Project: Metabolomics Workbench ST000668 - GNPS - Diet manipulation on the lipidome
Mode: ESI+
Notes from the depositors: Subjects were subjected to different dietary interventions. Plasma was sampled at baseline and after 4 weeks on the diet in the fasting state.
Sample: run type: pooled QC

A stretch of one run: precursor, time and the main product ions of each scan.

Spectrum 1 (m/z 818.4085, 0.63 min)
119.0854 22
135.0796 5
219.1739 27
267.1228 3
281.1382 6
286.1437 2
295.1205 2
369.1712 1
387.1787 18
397.1979 2
404.2048 12
415.2105 96
416.2118 22
417.2127 8
432.2363 54
437.1922 52
438.1927 2
451.7186 2
453.1673 100
454.1626 2
454.1906 1
516.3303 9
535.1647 1
535.3353 2
551.1445 4
551.2817 1
551.3179 3
650.4046 29
722.3206 2
722.3468 2
818.4131 18

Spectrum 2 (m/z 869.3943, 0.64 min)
437.1938 10
453.1674 61
454.1711 87
455.1685 100
851.3969 4

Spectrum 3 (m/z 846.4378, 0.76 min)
119.0858 10
135.0804 3
281.1382 7
295.1172 1
397.2003 2
413.8871 1
415.2102 100
432.2373 46
460.2686 3
846.4407 21

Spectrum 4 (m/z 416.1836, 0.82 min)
69.0350 1
91.0550 1
107.0856 2
115.0535 1
117.0701 2
118.0732 1
119.0860 100
120.0892 62
129.0549 1
133.0647 5
134.0681 2
135.0804 16
136.0836 10
147.0645 1
185.0950 2
281.1381 3
282.1412 5
296.1210 1
343.1296 1
398.2029 1
399.2028 2

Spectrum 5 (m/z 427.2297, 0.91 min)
59.0628 100
119.0841 9
133.0621 2
133.0836 3
149.1163 1
177.1100 5
178.1291 2
184.1236 2
186.1360 4
195.1225 4
216.1976 3
222.1555 2
228.2067 1
232.1363 2
240.1523 2
253.1981 2
262.9809 2
283.1785 5
284.1788 6
313.2885 1
325.0581 1
339.2299 1
341.0323 2
344.9898 8
346.2677 2
347.2453 2
353.1336 3
363.3257 3
367.2504 2
391.3241 3
391.3492 1
409.3255 7
410.3192 16
410.3951 2
427.2360 98

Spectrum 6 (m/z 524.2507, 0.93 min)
165.0312 1
175.0154 1
321.0288 1
331.1306 12
339.0378 2
377.0911 5
387.1926 6
394.0918 1
395.1001 24
427.1396 3
427.2353 4
433.1544 7
450.1520 2
451.1643 100
507.2262 5
524.2560 13

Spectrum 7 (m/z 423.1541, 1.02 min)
119.0864 2
129.0528 2
133.0643 3
135.0803 7
159.1170 2
175.0155 2
187.1134 2
199.1100 3
207.1017 3
217.1195 3
219.1053 2
219.1684 2
247.1334 8
263.1273 71
279.1167 2
280.2372 2
299.2567 2
321.2385 25
327.0770 13
327.2057 2
344.2321 2
344.2581 2
344.2775 1
344.3134 7
344.3376 2
346.0210 3
349.0942 3
350.1013 7
377.3450 2
397.1992 82
397.2980 2
406.1597 6
414.2356 66
414.3250 3
414.3509 5
423.1564 100

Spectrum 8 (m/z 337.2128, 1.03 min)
59.0623 5
130.9362 29
133.0642 18
135.1157 3
137.1295 8
144.0919 5
147.1182 11
151.1095 5
153.0283 6
175.1530 7
187.0008 15
194.0931 5
243.0567 2
245.2256 8
253.2527 3
263.2365 11
279.0934 7
281.2396 11
281.2621 7
299.1618 14
299.2590 74
337.2101 100

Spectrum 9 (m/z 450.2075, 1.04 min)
59.0608 2
117.0641 3
119.0865 48
133.0645 5
135.0793 12
147.1163 2
147.1378 2
159.1170 3
187.0013 5
207.1014 2
254.1514 2
263.1262 100
263.2361 6
264.1053 2
269.2206 2
281.2562 2
291.1214 2
299.1003 5
299.1185 2
299.2209 6
299.2561 20
299.3176 2
337.1847 2
337.2140 50
337.2489 3
349.0933 9
355.2108 2
394.0832 3
397.2023 46
397.3107 4
405.1520 3
433.1555 9
433.1777 21
442.2565 69
442.2908 14
450.2035 4

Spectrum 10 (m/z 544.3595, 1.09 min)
88.1124 1
184.0724 22
230.2462 1
468.3085 8
500.3139 2
518.3226 27
524.3139 7
525.1835 3
542.3222 100
542.3924 1

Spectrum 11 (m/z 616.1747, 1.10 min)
133.0849 1
184.0715 16
186.0749 1
450.3034 1
457.2915 1
468.3062 7
469.1158 1
500.3072 3
501.2140 1
518.3237 26
524.3085 6
525.1686 1
525.1850 1
526.3246 2
542.3219 100
542.3896 1
542.4232 1
544.2053 2
544.3311 29
544.4044 1
557.1637 8
616.1745 96

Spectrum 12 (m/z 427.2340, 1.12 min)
59.0620 15
119.0846 5
131.0856 2
133.0649 18
133.0990 6
135.0795 28
142.0796 3
143.0861 2
145.0984 7
147.1140 2
149.0214 2
149.0960 7
156.0918 3
157.0994 6
159.0771 2
159.1171 2
161.0962 3
171.1174 4
173.0948 5
173.1338 5
189.1279 4
199.1125 9
201.1314 1
207.1006 39
215.1413 8
217.1230 6
219.1354 3
263.1266 38
313.1211 16
369.1835 6
369.2113 3
373.1774 4
386.2067 8
386.3309 2
397.2009 100
427.2339 4

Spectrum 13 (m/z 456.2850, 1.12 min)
59.0623 21
60.0673 2
88.1133 3
133.0643 9
133.1019 3
135.0798 5
145.1033 6
149.0937 5
156.0919 3
156.1381 8
157.0983 3
159.0769 2
171.1164 3
173.0930 3
173.1252 2
199.1087 6
201.1229 3
207.0993 37
215.1427 3
217.1181 5
219.1357 2
235.1480 2
263.1261 30
313.1191 13
369.1924 3
373.1796 9
386.2068 4
386.3376 4
397.2000 100
397.2986 3
427.2253 3
427.2421 5
439.1606 3
439.2011 4
439.2214 5
456.2829 35

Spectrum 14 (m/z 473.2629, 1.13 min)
59.0616 64
119.0836 8
133.0635 8
135.0797 20
147.0646 4
157.0993 5
159.1171 10
187.1103 13
199.1115 3
207.1006 13
207.1195 3
249.1104 2
263.1262 20
280.9060 2
281.1387 18
281.2136 2
295.1155 3
309.1646 3
313.1149 10
369.2133 2
373.1797 2
379.2165 2
386.2086 5
397.2016 63
415.2100 71
419.1719 2
419.1837 5
419.2000 4
425.2222 5
427.2227 6
439.1608 7
439.2273 4
456.2694 5
456.2869 19
460.2659 100
473.2654 43

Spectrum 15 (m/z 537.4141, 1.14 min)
184.0722 25
311.2594 1
327.2003 1
397.1986 4
413.3378 2
415.2096 4
421.3551 1
449.3576 1
456.2885 1
460.2674 8
467.3531 2
467.3744 2
473.2621 5
475.3853 1
476.3130 8
476.3483 1
484.3808 4
493.3868 4
494.3217 100
502.3999 2
511.3981 5
519.4062 1
520.2416 2
528.3093 3
528.4119 10
537.4081 2

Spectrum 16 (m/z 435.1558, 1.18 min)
59.0660 1
117.0636 1
120.0883 1
121.0955 1
149.0220 28
152.0694 1
163.1488 1
167.0313 2
173.0918 1
191.0686 6
198.9890 1
205.0819 4
209.0798 5
219.0576 4
223.0965 1
230.2449 2
247.2459 4
256.2617 18
265.1545 2
274.2725 39
279.0905 9
279.1044 2
279.1240 1
279.1560 11
283.2598 2
301.1420 16
301.2509 1
306.2504 2
318.1192 1
318.1965 1
318.2312 4
318.2987 62
324.1594 2
324.2205 14
324.2610 2
435.1548 100

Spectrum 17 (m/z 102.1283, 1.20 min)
57.0720 2
59.8950 2
60.0462 100
60.0828 26
102.1280 24

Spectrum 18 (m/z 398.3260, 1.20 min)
55.0569 5
57.0409 12
67.0568 7
69.0367 6
85.0295 21
95.0584 5
107.0856 13
108.0896 12
115.0531 7
119.0839 83
120.0882 47
129.0542 11
133.0637 55
133.0986 6
133.1082 10
134.0673 42
134.1028 6
135.0800 100
136.0828 84
144.0896 5
145.0995 17
146.1025 11
149.0955 6
150.1003 13
157.0963 5
159.1096 5
171.1144 11
172.1206 14
173.0929 15
200.1144 14
207.1028 26
208.1039 26
218.1241 6
263.1252 23
264.1310 34
398.3259 93

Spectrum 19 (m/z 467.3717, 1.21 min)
133.0645 9
134.0742 5
135.0795 12
136.0836 6
145.0973 3
157.1005 5
161.0918 8
171.1107 4
173.0937 4
174.1025 3
207.1024 22
208.0967 3
218.1268 5
251.1162 3
263.1241 36
264.1295 14
339.2468 5
397.1711 3
397.1980 100
397.2330 7
398.2000 68
398.2589 4
398.3239 86
403.3604 5
404.9522 5
409.3071 8
419.1838 56
419.2874 4
432.3314 4
442.2552 21
442.3590 15
445.3329 8
449.3623 3
462.3332 12
462.3579 4
467.3734 3

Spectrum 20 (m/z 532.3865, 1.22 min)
124.9994 2
184.0728 72
397.1997 2
398.3335 1
457.2279 2
473.2050 2
502.3267 4
515.3580 3
516.3027 5
520.3378 100
532.3898 10

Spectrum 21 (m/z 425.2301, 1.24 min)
59.0624 15
119.0904 4
133.0651 100
135.0862 23
141.0921 14

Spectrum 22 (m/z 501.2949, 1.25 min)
59.0622 60
119.0835 2
124.9973 3
133.0609 5
133.0840 2
141.0890 2
175.1489 1
184.0722 71
291.1605 3
299.2554 2
305.2063 1
343.2226 1
401.3418 2
415.1863 1
419.3450 2
425.2529 2
425.3468 6
429.3270 5
447.3447 4
447.3581 3
455.1724 9
455.1999 1
455.2548 11
455.3776 1
464.3086 11
465.3547 2
482.1878 2
482.2060 11
482.3223 100
482.4087 11
494.9700 3
501.2994 19

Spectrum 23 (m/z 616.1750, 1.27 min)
146.9795 1
361.2696 1
383.2473 1
385.2711 2
407.2539 3
487.2243 2
498.1469 1
499.2155 3
499.2415 1
507.2463 39
526.3233 3
531.2443 49
542.3181 1
544.3371 18
557.1602 10
558.2925 16
564.5702 1
566.3188 97
573.3967 2
590.3174 100
590.4184 2
590.4310 1
590.4637 2
614.2208 1
616.1733 81

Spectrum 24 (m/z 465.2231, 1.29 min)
133.0647 2
144.1003 1
147.1179 1
159.0222 2
231.1028 2
249.1103 1
371.2003 12
399.2512 1
399.3341 2
405.1652 5
407.3356 1
424.3413 100
465.2233 12

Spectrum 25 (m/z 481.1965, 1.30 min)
133.0674 1
144.0998 1
215.0841 1
371.1979 13
399.2067 3
399.2445 3
399.3309 3
405.1635 9
422.9924 2
424.2779 1
424.3412 100
465.2232 18
481.1956 8

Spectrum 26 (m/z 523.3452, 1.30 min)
184.0724 24
185.0762 4
186.0767 3
283.1675 1
311.2577 2
371.1965 1
417.2381 1
424.3409 14
465.2433 1
476.3116 8
481.1955 2
494.3221 100
496.3310 10
496.4184 2
505.3296 2
523.3464 18

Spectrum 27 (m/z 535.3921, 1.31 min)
184.0733 23
185.0746 6
186.0775 5
311.2595 3
339.2425 2
371.1978 5
399.3273 1
405.1673 2
417.2343 2
424.3403 17
465.2307 2
476.3155 8
478.3202 2
481.1953 7
494.3238 100
496.3232 11
496.4026 2
504.3049 2
505.3354 2
523.3477 34
523.4113 2
526.3278 2
535.3925 4

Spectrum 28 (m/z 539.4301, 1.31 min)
104.1086 2
184.0728 15
185.0749 3
186.0781 4
187.0818 2
311.2508 2
337.2798 1
339.2489 6
345.2854 3
371.1946 2
405.1654 2
424.3396 16
465.2207 7
476.3185 7
478.3127 2
481.1931 3
492.7458 1
494.3216 100
494.3863 1
496.3275 11
496.3711 1
496.4071 1
502.3237 1
504.4041 1
505.3383 4
505.8886 1
521.4182 2
521.4354 1
523.2964 2
523.3450 35
535.3926 11
535.4284 2

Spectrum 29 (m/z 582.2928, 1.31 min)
104.1070 5
184.0745 10
185.0766 3
186.0761 4
187.0707 2
258.1109 1
311.2570 2
337.2133 1
338.1824 1
339.2491 3
424.3401 11
424.3678 2
465.2290 3
467.2856 2
476.3141 12
492.7411 1
494.2575 1
494.3217 100
495.3197 2
495.8365 3
496.3274 17
500.3933 1
503.3317 2
504.4225 3
505.3475 3
521.4098 5
523.2213 25
523.3036 1
523.3465 38
535.3334 1
535.3978 16
539.4068 1
539.4329 1
580.4201 1
582.2937 98

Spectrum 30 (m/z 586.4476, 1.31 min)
133.0865 4
162.9537 1
177.1111 2
184.0738 4
274.2707 1
339.2471 3
371.2000 1
391.3540 1
405.1772 1
415.2543 5
424.3414 9
464.3735 1
465.2255 1
476.3174 4
481.1970 1
494.3201 65
496.3336 5
500.3730 3
505.3422 5
521.4225 2
523.2247 26
523.3035 1
523.3448 22
527.3547 1
535.3935 6
537.3910 1
539.3576 2
558.2990 2
569.3934 1
569.4430 1
580.4490 2
582.2908 100
582.4677 2
586.4489 11

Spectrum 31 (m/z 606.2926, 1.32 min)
104.1071 2
133.0870 4
177.1112 3
184.0758 3
186.0775 3
221.1391 2
339.2533 3
415.2495 6
424.3429 12
465.2198 5
476.3104 9
479.1980 2
481.2052 3
486.3909 4
494.3222 73
496.3304 7
502.3206 6
504.3090 4
504.4104 2
505.3567 3
522.4011 2
523.2224 27
523.3410 26
535.3961 8
539.3059 5
539.3394 8
539.4345 2
544.3330 2
547.2207 7
561.2759 2
569.4102 2
582.2919 100
586.3020 4
586.4525 30
587.7280 2
606.2919 16

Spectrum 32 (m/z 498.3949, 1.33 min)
121.1018 2
133.0854 9
135.1144 4
137.1286 2
147.1159 1
149.1301 5
151.1498 2
177.1095 3
198.0490 1
263.2363 2
306.2758 8
327.1934 7
327.2090 7
337.2725 100
417.2337 6
460.2800 16
478.2238 5
478.2937 62
478.3201 24
478.3593 2
498.4020 19

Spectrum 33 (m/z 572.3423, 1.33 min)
125.0006 2
133.0879 7
135.1218 1
155.0088 2
159.0615 1
177.1116 10
179.1414 1
184.0711 31
184.0937 3
189.1635 1
263.2363 5
306.2758 6
306.3055 3
327.2024 12
337.2726 100
337.3051 2
417.2291 2
425.3488 2
460.2853 13
478.2336 3
478.2911 85
478.3508 3
481.3590 7
498.2835 4
498.4002 27

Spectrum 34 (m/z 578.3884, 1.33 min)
104.1081 1
184.0731 21
337.2739 9
451.1643 2
460.2823 1
478.2958 9
498.3996 3
502.3299 5
520.3397 100
561.2734 2
572.3345 7
578.3928 10

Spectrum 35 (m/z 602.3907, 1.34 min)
184.0733 19
337.2739 3
451.1653 2
478.2912 4
502.3303 6
520.3394 100
526.3281 2
544.3397 38
561.2643 1
572.3365 4
578.3057 1
578.3944 8
602.3928 4

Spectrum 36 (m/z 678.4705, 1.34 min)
133.0842 2
184.0726 17
258.1096 1
291.2319 2
337.2730 2
451.1574 2
478.2942 2
502.3319 6
520.3394 90
526.3282 7
542.3125 2
544.3392 100
561.2734 2
572.3323 3
578.3897 9
602.3306 17
602.3881 9
618.1796 5
618.3054 6
661.4447 3
678.4776 41

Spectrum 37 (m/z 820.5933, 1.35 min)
133.0852 7
177.1118 4
184.0735 5
221.1390 1
247.2067 2
291.2312 4
327.1982 2
337.2732 2
451.1670 2
457.2206 1
478.2912 3
486.2782 2
502.3227 3
502.3398 1
520.3384 65
526.3276 5
535.3127 2
542.3223 5
544.3389 70
558.2918 1
561.2760 3
572.3420 2
578.3935 5
602.3286 13
602.3865 8
618.1787 12
618.2256 2
618.3010 7
618.3253 2
635.3859 10
661.4532 8
678.2163 1
678.2567 2
678.4767 64
803.5706 2
820.5978 100

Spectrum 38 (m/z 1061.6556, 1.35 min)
483.2485 2
520.3398 3
542.3218 17
543.3232 2
544.3389 4
602.3292 1
618.1807 1
635.3830 1
661.4527 1
678.4755 3
820.5983 13
1058.2362 1
1061.6549 100

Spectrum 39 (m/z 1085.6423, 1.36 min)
483.2479 3
520.3399 1
542.3214 23
543.3227 1
566.3203 6
567.3265 1
820.6021 4
1061.6545 100
1085.6538 77

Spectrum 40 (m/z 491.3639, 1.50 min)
59.0495 2
119.0860 4
131.0878 11
133.0974 10
135.1162 19
139.1120 3
142.0975 6
147.1192 14
149.1286 5
153.1229 3
159.1131 3
163.1535 2
175.1473 5
176.1416 3
189.1586 2
199.1688 9
205.1940 2
211.1430 7
221.1922 6
257.2257 6
263.2339 2
291.2297 18
299.2658 2
349.1767 5
349.3376 9
367.2026 22
367.3595 12
387.3594 7
397.3507 2
415.3564 43
415.3946 5
431.1682 8
433.3709 100
451.3770 4
469.3354 11
469.3851 48
